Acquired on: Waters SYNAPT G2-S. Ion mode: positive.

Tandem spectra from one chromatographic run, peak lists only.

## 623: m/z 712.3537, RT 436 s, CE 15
ProductMz	rel. int. [%]
712.351	60
710.078	37
709.467	40
706.674	38
702.339	49
701.606	40
699.008	39
693.606	58
693.082	72
692.854	41
690.317	46
682.781	56
681.803	39
677.320	36
674.177	39
668.166	100
659.590	38
657.130	36
648.133	60
647.946	35
636.535	92
626.046	46
606.273	38
605.811	35
595.270	57
582.762	42
580.776	54
531.350	38
520.946	57
467.683	48
340.126	36
226.116	50
136.075	45
130.050	60
129.105	94
110.069	52

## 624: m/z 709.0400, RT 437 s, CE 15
ProductMz	rel. int. [%]
706.863	41
706.384	43
704.543	50
702.012	42
701.684	42
698.271	62
697.326	74
694.354	52
692.476	47
688.358	57
688.249	43
686.865	96
686.352	70
680.336	64
680.093	46
672.296	47
666.632	56
664.826	42
664.732	43
663.827	58
663.316	52
659.765	41
640.339	67
638.528	43
635.343	47
599.655	71
557.971	42
554.265	51
543.318	45
351.162	52
240.133	41
177.105	47
129.102	100
112.086	40
110.071	39
101.070	61

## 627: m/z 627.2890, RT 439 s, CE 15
ProductMz	rel. int. [%]
627.289	100
623.310	10
622.502	12
619.290	9
618.777	15
612.787	15
605.261	30
604.758	36
601.308	11
600.271	9
597.263	10
595.756	31
592.558	9
582.730	12
580.780	10
580.767	10
573.234	10
567.314	9
567.299	11
565.201	11
558.727	11
549.931	10
540.894	9
530.599	12
516.273	19
515.780	11
442.235	10
342.178	10
298.138	10
289.197	9
285.140	9
230.110	12
205.047	10
136.075	21
129.103	10
110.069	10

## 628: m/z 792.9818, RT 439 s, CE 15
ProductMz	rel. int. [%]
789.582	32
788.647	36
780.854	33
780.045	46
778.363	52
776.653	41
776.591	31
776.353	30
772.675	30
770.397	31
766.989	39
765.381	42
751.703	31
747.923	33
747.575	38
742.030	31
696.337	42
693.717	53
692.578	71
689.653	32
686.307	38
627.343	36
575.788	37
570.179	34
529.267	37
323.356	30
316.113	41
287.159	30
222.121	35
217.078	33
133.062	48
129.103	100

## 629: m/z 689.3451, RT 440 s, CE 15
ProductMz	rel. int. [%]
685.514	31
684.862	51
683.232	30
682.991	31
679.640	32
668.771	34
666.117	39
666.004	30
652.992	41
647.777	45
645.513	35
642.304	44
641.773	30
633.836	39
632.260	30
630.236	42
627.292	100
618.443	31
608.630	31
524.605	39
520.661	30
494.769	32
463.198	34
450.247	50
374.031	32
344.139	32
342.697	37
338.185	41
240.091	32
175.115	33
171.113	42
159.077	30
136.076	48
130.051	40
120.082	44
110.071	42

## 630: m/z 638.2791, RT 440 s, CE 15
ProductMz	rel. int. [%]
638.284	100
634.546	36
634.524	82
631.510	76
619.252	36
618.237	35
613.007	35
609.864	36
609.644	50
608.848	51
608.323	50
604.928	33
604.512	35
604.223	46
598.278	36
597.523	47
586.276	36
585.782	35
558.276	33
531.602	63
507.653	45
497.202	33
453.209	33
449.202	54
350.225	35
293.784	33
264.044	41
259.135	33
229.115	41
157.095	54
155.083	44
133.059	34
129.103	88
123.950	32
121.086	37
110.071	40

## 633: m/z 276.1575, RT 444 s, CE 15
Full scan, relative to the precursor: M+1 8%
ProductMz	rel. int. [%]
265.084	3
263.073	6
258.895	2
258.174	2
247.073	5
244.172	2
244.064	3
240.981	3
237.089	3
230.991	4
220.096	2
207.080	8
202.053	9
201.046	100
199.009	2
194.075	3
194.067	2
189.070	4
183.036	9
178.078	3
174.914	3
173.053	12
173.046	4
171.036	11
170.030	2
163.086	3
154.077	8
153.070	5
149.109	3
147.999	2
140.127	3
129.071	4
128.171	3
128.062	5
108.053	2

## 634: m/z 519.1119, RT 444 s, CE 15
ProductMz	rel. int. [%]
497.127	5
477.123	15
476.135	9
476.127	33
475.129	46
475.121	100
472.239	9
471.739	6
447.259	5
400.095	5
387.105	4
380.145	5
371.189	5
360.208	6
337.692	5
315.058	6
305.076	6
305.068	7
304.085	12
304.071	61
297.051	9
265.027	4
253.161	5
248.069	4
212.052	4
208.180	6
207.083	5
201.066	5
194.043	19
159.083	6
136.076	10
129.105	9
129.100	5
120.080	7
112.086	4
110.071	10

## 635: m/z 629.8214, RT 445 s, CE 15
ProductMz	rel. int. [%]
629.828	42
626.041	37
620.650	30
616.193	29
615.892	35
594.243	31
588.284	32
586.549	30
581.512	28
577.930	39
564.792	31
564.309	33
564.294	69
531.229	31
516.775	26
516.288	34
516.276	56
515.776	100
488.196	30
470.251	63
467.755	33
454.199	29
438.029	32
420.744	26
367.192	28
326.156	28
315.684	36
270.145	67
195.115	64
173.096	33
169.065	33
168.110	29
140.085	47
129.103	88
126.056	41
104.054	33

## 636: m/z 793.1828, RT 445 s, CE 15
ProductMz	rel. int. [%]
791.627	37
791.574	35
791.403	59
791.369	55
789.581	46
786.336	66
783.402	37
781.043	39
778.718	36
773.338	43
767.666	38
766.180	39
760.378	71
752.862	38
752.249	50
749.297	48
749.201	41
747.820	50
747.367	67
746.866	37
744.587	50
744.285	62
741.376	37
735.692	57
732.880	47
718.675	44
717.717	43
713.703	100
670.792	37
613.933	43
588.218	34
522.756	37
495.215	42
136.079	34
129.105	44

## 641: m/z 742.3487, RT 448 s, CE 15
ProductMz	rel. int. [%]
742.350	46
739.851	68
738.788	50
737.969	44
735.937	61
728.829	47
726.966	100
726.207	40
725.525	58
725.350	51
722.938	43
720.170	42
706.960	60
706.300	42
704.955	53
700.055	39
697.682	38
696.292	51
692.008	40
685.255	39
680.368	53
668.341	54
650.653	44
636.634	38
629.296	42
627.294	48
607.969	46
595.809	60
551.774	41
507.910	48
492.250	88
423.158	41
386.193	42
208.110	41
136.076	40
111.075	50

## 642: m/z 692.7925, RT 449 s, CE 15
ProductMz	rel. int. [%]
692.783	28
690.352	25
678.354	24
677.342	28
675.782	23
673.936	26
672.901	47
672.334	42
666.324	25
663.529	29
662.791	27
662.394	22
661.547	22
655.755	36
643.374	28
643.346	22
632.533	23
631.296	25
620.018	26
602.925	32
581.934	23
577.388	24
515.283	22
494.286	28
478.286	27
463.302	31
440.223	30
414.499	25
306.145	32
240.132	25
199.111	32
183.150	29
153.063	22
136.078	27
130.050	33
129.102	100

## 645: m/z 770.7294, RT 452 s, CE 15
ProductMz	rel. int. [%]
770.727	100
769.113	2
768.418	2
768.068	4
768.051	6
767.886	2
767.723	9
767.570	3
764.895	2
763.899	3
745.636	4
745.623	2
741.606	2
661.315	2
659.340	3
658.843	3
658.827	2
544.205	2
355.160	2
344.128	2
313.188	2
308.159	2
244.130	2
240.133	7
226.117	8
222.124	2
213.087	4
209.090	2
208.106	2
198.126	2
195.111	2
185.092	5
147.077	2
130.106	3
130.049	3
129.102	32

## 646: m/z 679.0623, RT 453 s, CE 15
ProductMz	rel. int. [%]
661.942	7
661.740	9
661.545	13
661.352	9
661.332	12
661.137	11
658.143	9
657.931	8
657.737	8
656.555	8
656.355	14
656.145	42
655.942	43
655.744	70
655.542	29
652.543	9
652.341	14
652.144	7
639.325	9
638.726	8
635.526	11
635.323	20
635.125	7
585.252	7
240.134	24
226.118	27
222.123	8
216.134	7
213.090	10
213.084	10
209.092	9
205.096	8
185.093	10
139.086	7
130.106	10
129.102	100

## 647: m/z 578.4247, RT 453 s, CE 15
ProductMz	rel. int. [%]
478.227	4
442.226	8
439.301	3
424.219	7
351.163	5
313.189	5
286.144	3
250.117	6
240.134	21
240.097	4
226.124	4
226.118	15
222.123	8
215.139	5
213.086	16
209.091	9
208.107	5
205.096	5
198.126	5
191.081	5
185.128	4
185.093	11
167.083	4
163.086	5
151.088	5
150.055	3
140.070	4
139.087	8
130.049	8
129.102	100
129.066	8
120.080	9
112.077	3
110.070	4
104.053	4
102.055	6

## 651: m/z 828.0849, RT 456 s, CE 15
ProductMz	rel. int. [%]
828.083	100
826.434	4
826.181	3
825.589	5
825.414	4
825.251	6
825.086	3
824.911	5
822.922	3
822.665	3
811.088	3
811.069	2
810.916	3
810.758	2
810.744	4
810.586	4
810.420	3
808.247	2
807.920	2
804.401	2
793.896	2
774.146	2
773.893	6
773.650	3
769.385	3
240.135	4
226.120	6
222.125	2
213.087	3
209.093	2
195.078	2
185.092	3
171.078	4
167.082	2
129.103	18

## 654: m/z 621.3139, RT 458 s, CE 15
ProductMz	rel. int. [%]
619.337	19
619.094	9
615.727	12
612.109	9
595.850	8
589.731	12
585.703	9
585.255	23
576.694	11
573.074	11
557.811	8
557.312	9
530.312	10
530.276	10
507.042	8
496.248	13
433.147	8
359.150	9
354.173	9
313.182	8
308.162	10
264.134	8
240.133	22
226.120	42
222.119	12
216.139	14
213.088	35
208.108	12
199.070	14
187.070	9
167.080	9
155.082	13
136.075	9
129.102	100
120.082	13
102.053	8

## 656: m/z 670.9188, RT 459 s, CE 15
ProductMz	rel. int. [%]
667.094	24
666.146	28
661.533	24
661.353	59
661.147	34
658.129	39
657.734	29
657.307	26
656.153	29
656.141	32
655.741	25
652.548	35
648.736	23
647.900	28
639.129	39
637.308	40
632.313	33
631.640	24
630.323	32
630.116	38
626.868	35
621.705	26
620.885	28
619.583	40
597.300	32
578.261	23
575.552	24
525.494	24
213.088	46
186.090	37
181.061	25
167.041	30
139.087	24
129.102	100
127.049	30
120.080	41

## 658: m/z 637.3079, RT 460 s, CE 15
ProductMz	rel. int. [%]
637.315	100
631.736	40
631.318	35
629.816	27
621.277	27
620.114	26
618.779	30
609.761	23
592.597	29
588.973	31
571.986	25
571.799	23
571.308	25
570.748	31
536.783	24
531.232	35
517.015	25
515.081	26
511.615	28
507.678	28
451.234	34
438.975	34
427.230	24
426.223	28
339.681	23
226.120	31
213.085	45
211.108	24
174.056	25
173.093	46
136.076	54
130.050	28
129.105	42
129.100	29
120.082	27
110.072	37

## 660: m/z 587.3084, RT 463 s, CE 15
ProductMz	rel. int. [%]
587.312	41
580.595	35
571.969	26
563.255	39
562.943	34
552.517	25
536.034	26
531.802	25
530.739	26
529.289	26
528.625	24
496.259	23
485.233	24
479.916	25
477.946	25
475.893	24
467.251	34
461.232	23
450.717	30
389.673	25
381.221	28
333.069	22
321.111	22
253.148	23
240.132	29
226.118	24
222.123	67
209.091	31
183.114	25
167.080	49
140.066	35
136.076	31
129.103	100
112.078	24
110.070	68
102.055	37

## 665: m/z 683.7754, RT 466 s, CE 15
ProductMz	rel. int. [%]
677.144	17
676.944	24
676.624	28
676.059	30
672.336	20
663.311	16
661.545	21
658.839	23
657.728	18
655.726	17
653.330	18
652.133	24
650.476	19
648.071	20
646.325	15
645.679	17
637.982	31
635.688	20
635.329	28
632.796	19
625.303	20
601.307	17
522.554	16
513.253	16
476.938	15
258.164	18
240.134	23
240.096	17
222.125	17
156.076	23
147.075	20
136.076	24
130.049	20
129.101	100
127.088	18
110.070	26

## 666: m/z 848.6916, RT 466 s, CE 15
ProductMz	rel. int. [%]
848.691	100
845.184	32
844.950	43
844.778	30
844.694	31
844.431	26
844.382	50
843.903	34
842.448	23
841.056	42
840.937	38
836.766	24
831.915	25
830.382	25
828.714	25
828.659	25
827.881	23
826.850	28
819.669	31
810.120	23
807.746	30
806.185	24
805.924	30
801.652	26
798.653	30
784.725	25
776.359	26
757.383	98
757.053	44
748.749	25
598.947	27
129.103	90

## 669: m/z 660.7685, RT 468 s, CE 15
ProductMz	rel. int. [%]
660.764	20
658.832	58
658.477	6
658.139	9
657.935	8
656.345	8
656.150	11
656.138	24
655.942	40
655.750	6
655.551	7
655.531	6
652.340	13
650.817	6
639.348	6
639.134	7
636.128	8
635.724	11
635.527	9
635.316	8
635.124	8
599.073	7
585.249	8
313.187	6
240.134	28
226.120	20
222.123	8
213.088	10
209.089	9
195.079	6
185.091	10
167.082	6
139.085	6
130.106	7
130.050	10
129.102	100

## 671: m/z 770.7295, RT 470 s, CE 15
ProductMz	rel. int. [%]
770.727	100
769.125	4
768.572	3
768.238	3
768.072	3
768.054	8
767.901	5
767.735	4
767.708	4
767.567	3
765.062	4
764.698	3
754.725	4
745.652	3
745.372	4
745.132	4
734.779	3
659.338	5
658.829	4
635.923	3
258.146	3
240.133	8
226.120	5
226.115	7
213.086	8
212.140	3
197.129	4
195.075	3
185.093	3
147.075	4
130.105	3
129.102	39

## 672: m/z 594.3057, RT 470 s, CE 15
ProductMz	rel. int. [%]
588.793	13
586.574	5
585.247	9
584.320	5
577.504	6
576.333	5
570.307	5
568.901	6
560.783	5
543.273	5
428.243	6
386.200	5
344.125	6
327.165	6
270.110	5
257.123	8
244.126	6
240.135	15
240.128	6
226.119	11
222.122	7
215.139	12
213.088	13
212.102	7
205.096	7
195.112	7
195.077	8
185.089	10
167.118	10
152.142	9
140.074	8
139.085	6
130.104	6
129.102	100
129.065	7
120.082	11

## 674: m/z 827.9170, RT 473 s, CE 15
ProductMz	rel. int. [%]
827.921	100
826.383	8
826.208	5
826.187	4
825.738	5
825.584	7
824.915	5
823.250	5
822.180	4
821.585	4
819.864	5
819.049	5
810.731	5
805.914	4
805.411	4
804.302	4
790.296	4
789.409	5
789.227	5
776.231	5
768.407	4
746.598	4
745.380	4
478.233	7
240.134	6
213.086	4
212.101	4
209.092	4
185.093	4
129.103	19

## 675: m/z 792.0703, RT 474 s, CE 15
ProductMz	rel. int. [%]
792.081	100
792.063	57
789.064	62
788.414	19
787.997	18
785.220	19
782.503	17
779.900	24
779.670	21
779.571	31
779.396	43
774.140	18
772.867	18
771.269	18
770.554	23
758.883	17
756.140	17
754.681	19
745.881	17
745.135	18
740.923	19
738.391	17
712.167	17
682.344	29
676.337	17
600.275	20
535.292	18
226.119	23
213.088	27
129.102	70

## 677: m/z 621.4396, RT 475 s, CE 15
ProductMz	rel. int. [%]
619.153	28
613.698	28
608.664	30
601.305	24
597.711	22
591.989	23
587.144	23
585.253	41
584.632	33
580.114	28
554.594	36
544.294	22
535.765	29
526.272	22
511.269	42
475.260	34
425.181	23
406.208	47
308.093	22
306.008	21
301.682	22
295.146	29
240.134	23
222.122	30
208.107	22
196.112	23
195.114	32
185.098	27
184.111	29
180.114	24
167.079	21
136.077	64
129.102	100
127.086	22
126.055	25
120.082	21

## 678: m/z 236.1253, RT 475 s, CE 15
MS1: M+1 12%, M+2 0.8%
ProductMz	rel. int. [%]
236.125	17
219.797	25
211.152	8
197.075	23
197.013	10
195.916	12
195.070	10
193.106	14
178.920	11
177.077	10
177.033	8
170.913	9
168.922	10
167.975	10
167.917	24
158.094	23
156.900	7
156.888	13
155.049	12
152.906	9
151.918	28
150.915	11
150.014	10
149.909	33
148.906	10
138.889	11
138.015	10
136.888	8
136.060	17
133.912	30
132.903	100
130.909	16
127.057	20
120.083	45
107.072	11
103.054	12

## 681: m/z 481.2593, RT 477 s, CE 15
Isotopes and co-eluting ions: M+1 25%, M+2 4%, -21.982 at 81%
ProductMz	rel. int. [%]
481.260	100

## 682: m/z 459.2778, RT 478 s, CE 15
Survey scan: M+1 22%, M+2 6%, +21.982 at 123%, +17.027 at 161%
ProductMz	rel. int. [%]
448.186	47
421.159	53
416.973	41
410.089	46
409.143	41
373.192	53
364.666	69
357.159	45
336.900	41
319.127	47
318.154	78
304.160	42
296.174	100
280.106	87
276.161	41
263.133	62
259.021	47
252.135	59
245.103	48
244.092	64
229.082	41
226.085	61
202.123	64
194.128	44
177.106	47
171.082	40
167.108	41
167.015	46
157.027	47
152.109	49
136.085	55
136.077	68
129.102	99
119.048	60
111.091	54
102.057	65

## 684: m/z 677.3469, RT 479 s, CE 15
ProductMz	rel. int. [%]
677.356	31
675.067	16
674.701	17
673.774	24
668.991	18
668.342	25
663.722	14
656.343	26
655.948	25
655.135	16
651.736	15
644.022	14
642.688	35
633.318	21
626.265	16
614.211	14
603.516	16
573.305	16
569.963	15
564.302	14
559.819	14
551.236	13
530.477	18
523.108	13
518.393	16
508.757	16
498.610	13
466.246	13
226.118	38
222.122	15
195.109	20
187.144	16
185.091	14
141.064	15
136.076	35
129.102	100

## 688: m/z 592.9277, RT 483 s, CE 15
ProductMz	rel. int. [%]
587.251	33
578.591	24
577.301	33
571.203	42
570.671	25
569.265	30
556.287	29
542.317	26
536.737	31
503.496	26
486.551	28
480.283	30
466.433	42
448.162	24
423.191	30
420.202	26
403.092	30
401.988	36
384.659	27
365.195	24
343.662	26
337.205	28
266.152	36
226.118	64
197.129	24
185.091	26
184.111	24
184.071	25
178.049	26
141.102	34
136.076	57
130.105	34
129.102	100
110.097	30
110.074	33
102.057	32

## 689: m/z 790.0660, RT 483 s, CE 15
ProductMz	rel. int. [%]
788.451	38
788.402	67
788.383	61
787.862	50
785.649	48
783.013	38
780.033	37
778.666	70
778.321	38
777.321	48
762.615	38
761.414	38
761.373	60
760.294	53
754.065	56
750.344	54
746.730	73
740.877	41
738.162	52
729.126	42
726.069	60
723.577	66
715.982	50
715.928	42
704.547	45
684.359	40
658.669	42
613.023	48
559.218	53
387.153	53
387.146	50
385.124	52
316.111	53
169.098	44
129.101	100

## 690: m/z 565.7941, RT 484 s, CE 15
ProductMz	rel. int. [%]
558.725	100
551.906	57
548.079	54
544.220	51
539.789	80
533.224	47
530.734	51
524.227	61
513.677	44
471.706	55
467.198	44
439.186	58
437.219	49
429.761	44
420.252	44
412.210	53
412.186	46
392.717	82
388.150	45
360.116	49
357.210	50
331.952	50
324.182	64
321.831	92
304.725	51
258.106	56
229.155	53
224.105	57
187.110	44
185.103	72
136.075	81
129.103	67
126.057	50
116.071	62
110.071	92
102.055	67

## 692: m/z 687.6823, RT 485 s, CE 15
ProductMz	rel. int. [%]
687.684	100
685.011	11
682.471	17
682.001	19
679.332	13
670.941	10
664.066	10
662.328	11
656.662	12
652.652	15
652.352	14
645.654	10
640.491	10
636.114	16
630.390	12
627.281	10
622.949	11
618.312	10
590.491	11
588.044	10
560.299	11
555.267	10
549.940	13
492.356	10
478.244	12
473.688	10
447.214	12
255.151	10
240.136	11
239.148	14
226.118	14
222.129	12
183.073	15
129.103	58
125.071	13
110.073	15

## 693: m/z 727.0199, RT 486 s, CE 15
ProductMz	rel. int. [%]
723.977	50
721.018	35
720.599	29
719.624	35
715.639	76
704.365	32
699.895	30
699.369	28
696.047	33
661.306	41
656.142	30
655.742	35
649.344	37
648.305	34
621.346	36
620.835	33
617.311	33
614.239	54
605.319	38
507.241	46
473.164	39
472.169	74
415.150	31
415.138	100
369.146	30
362.682	29
344.107	56
280.165	31
257.124	28
241.136	31
231.061	33
210.096	30
187.073	29
155.083	35
129.102	35
114.055	52

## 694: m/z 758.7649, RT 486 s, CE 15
ProductMz	rel. int. [%]
754.747	27
753.887	27
742.357	20
741.313	29
738.849	22
736.802	23
734.844	32
732.183	19
723.912	19
723.808	18
689.559	21
683.306	24
570.275	18
486.206	20
465.241	20
387.152	33
316.115	65
301.154	19
298.108	20
288.117	28
284.127	19
245.076	34
227.103	18
227.065	52
201.123	20
199.073	29
187.070	18
171.113	23
169.095	25
159.077	19
144.067	28
133.062	36
130.048	22
129.102	100
128.084	19
126.054	24

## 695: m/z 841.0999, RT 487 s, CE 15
ProductMz	rel. int. [%]
841.099	52
838.143	50
837.145	59
836.917	33
825.586	26
824.449	61
821.407	43
818.233	40
816.972	40
813.969	29
812.364	30
792.926	27
792.421	29
790.407	46
782.029	32
779.425	28
778.183	35
773.315	34
770.361	33
752.352	31
720.324	31
707.250	34
702.718	42
657.665	41
637.336	31
488.582	27
469.663	27
422.245	27
417.217	100
155.082	100
141.104	32
127.089	37

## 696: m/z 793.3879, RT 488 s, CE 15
ProductMz	rel. int. [%]
791.806	34
790.081	31
789.984	44
789.967	31
789.771	96
789.572	100
789.383	94
788.936	30
787.410	30
786.579	38
778.126	31
774.392	30
766.564	39
765.913	30
763.659	32
752.647	30
752.328	32
750.330	32
749.147	50
742.061	30
728.382	31
712.542	35
712.347	34
703.395	36
624.641	34
587.278	52
387.153	49
316.111	74
258.107	38
245.075	51
240.128	34
227.066	60
136.076	42
129.102	58
112.040	43
110.071	57
